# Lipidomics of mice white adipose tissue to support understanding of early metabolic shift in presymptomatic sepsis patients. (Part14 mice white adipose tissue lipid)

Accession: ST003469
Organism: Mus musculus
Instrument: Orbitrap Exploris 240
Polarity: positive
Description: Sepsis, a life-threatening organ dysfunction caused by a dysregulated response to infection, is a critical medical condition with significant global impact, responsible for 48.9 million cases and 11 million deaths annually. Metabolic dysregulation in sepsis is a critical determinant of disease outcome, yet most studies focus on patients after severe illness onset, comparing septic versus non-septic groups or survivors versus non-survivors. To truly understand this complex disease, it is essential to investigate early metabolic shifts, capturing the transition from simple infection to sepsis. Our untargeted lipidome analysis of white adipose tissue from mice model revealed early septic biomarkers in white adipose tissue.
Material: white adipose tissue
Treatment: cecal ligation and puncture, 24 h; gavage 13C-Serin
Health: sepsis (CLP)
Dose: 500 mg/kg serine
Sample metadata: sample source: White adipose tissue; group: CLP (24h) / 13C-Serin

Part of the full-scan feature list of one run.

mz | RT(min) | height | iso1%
240.096 | 9.04 | 2.1e5 | -
714.414 | 9.04 | 2.0e5 | -
762.476 | 9.05 | 4.0e5 | 60
685.560 | 9.05 | 3.8e5 | -
698.572 | 9.05 | 3.7e5 | 50
746.509 | 9.06 | 1.3e6 | 45
768.491 | 9.06 | 2.9e5 | 53
1448.049 | 9.06 | 2.7e5 | 89
1109.168 | 9.06 | 2.1e5 | 53
661.482 | 9.07 | 1.4e6 | -
677.455 | 9.07 | 9.7e5 | 40
798.599 | 9.07 | 8.6e5 | 50
1044.203 | 9.12 | 5.4e5 | -
891.212 | 9.12 | 4.7e5 | 78
928.251 | 9.12 | 4.7e5 | 63
983.314 | 9.12 | 3.9e5 | 75
1046.203 | 9.13 | 5.3e5 | 61
954.281 | 9.13 | 3.1e5 | 81
1100.267 | 9.14 | 1.9e5 | 106
982.313 | 9.15 | 3.3e5 | -
714.250 | 9.15 | 3.0e5 | 55
1045.204 | 9.16 | 5.4e5 | -
766.573 | 9.17 | 4.2e5 | 49
792.552 | 9.17 | 2.5e5 | 54
856.583 | 9.18 | 2.7e5 | 60
599.465 | 9.18 | 2.2e5 | -
754.538 | 9.19 | 5.5e5 | 59
769.554 | 9.22 | 2.0e5 | -
773.529 | 9.24 | 2.5e5 | -
768.551 | 9.25 | 3.9e5 | -
818.523 | 9.25 | 2.9e5 | -
756.551 | 9.26 | 1.5e6 | 46
772.525 | 9.27 | 5.0e5 | -
860.616 | 9.27 | 2.6e5 | 60
518.457 | 9.30 | 8.6e5 | 38
660.557 | 9.31 | 1.5e6 | 43
490.425 | 9.31 | 1.2e6 | 36
473.399 | 9.31 | 6.7e5 | 31
532.473 | 9.31 | 5.3e5 | 40
594.243 | 9.31 | 3.3e5 | 56
653.454 | 9.32 | 1.9e6 | 41
546.488 | 9.32 | 1.1e6 | 46
674.573 | 9.32 | 8.1e5 | 43
837.616 | 9.32 | 5.1e5 | -
820.622 | 9.32 | 2.7e5 | 43
688.586 | 9.32 | 2.2e5 | 53
840.575 | 9.34 | 5.8e5 | 61
792.593 | 9.35 | 2.0e5 | 60
606.510 | 9.36 | 3.9e5 | 46
611.464 | 9.36 | 2.1e5 | -
657.507 | 9.39 | 2.6e5 | -
658.511 | 9.39 | 2.2e5 | -
1194.818 | 9.40 | 6.4e5 | 83
1215.747 | 9.40 | 4.1e5 | 83
584.525 | 9.44 | 2.2e5 | -
561.449 | 9.45 | 9.8e5 | 36
556.494 | 9.46 | 7.1e5 | 41
577.423 | 9.47 | 6.5e5 | 34
722.508 | 9.48 | 2.5e5 | -
836.219 | 9.49 | 2.7e5 | 47
834.219 | 9.50 | 3.5e5 | -
594.510 | 9.51 | 2.7e5 | 51
1161.234 | 9.51 | 1.9e5 | 104
835.221 | 9.52 | 3.3e5 | -
723.567 | 9.52 | 1.9e5 | -
919.558 | 9.53 | 2.0e5 | -
706.574 | 9.55 | 5.5e5 | -
724.589 | 9.56 | 1.5e6 | 49
844.537 | 9.56 | 4.5e5 | 55
1104.171 | 9.56 | 4.5e5 | 106
738.604 | 9.56 | 3.1e5 | 49
850.556 | 9.56 | 2.7e5 | -
893.212 | 9.56 | 2.6e5 | -
709.554 | 9.56 | 1.8e5 | -
757.622 | 9.57 | 1.1e6 | 47
1160.233 | 9.57 | 2.1e5 | -
799.603 | 9.57 | 1.9e5 | -
846.311 | 9.58 | 2.2e6 | 81
202.078 | 9.58 | 1.8e6 | 12
874.343 | 9.58 | 8.5e5 | 83
730.538 | 9.58 | 7.4e5 | 52
860.326 | 9.58 | 6.1e5 | 81
798.542 | 9.58 | 5.4e5 | 48
859.305 | 9.58 | 4.2e5 | -
741.194 | 9.58 | 4.1e5 | 66
864.266 | 9.58 | 2.9e5 | 74
707.579 | 9.58 | 2.6e5 | -
852.249 | 9.58 | 2.3e5 | -
845.291 | 9.58 | 2.1e5 | -
957.279 | 9.58 | 2.1e5 | -
912.527 | 9.59 | 2.8e5 | 69
839.210 | 9.59 | 2.3e5 | 80
982.312 | 9.60 | 5.6e5 | 87
764.598 | 9.60 | 5.5e5 | -
891.210 | 9.60 | 3.3e5 | 89
615.181 | 9.60 | 1.8e5 | -
926.252 | 9.61 | 1.1e6 | 89
399.770 | 9.61 | 3.1e5 | -
299.062 | 9.61 | 2.7e5 | -
743.195 | 9.61 | 2.5e5 | -
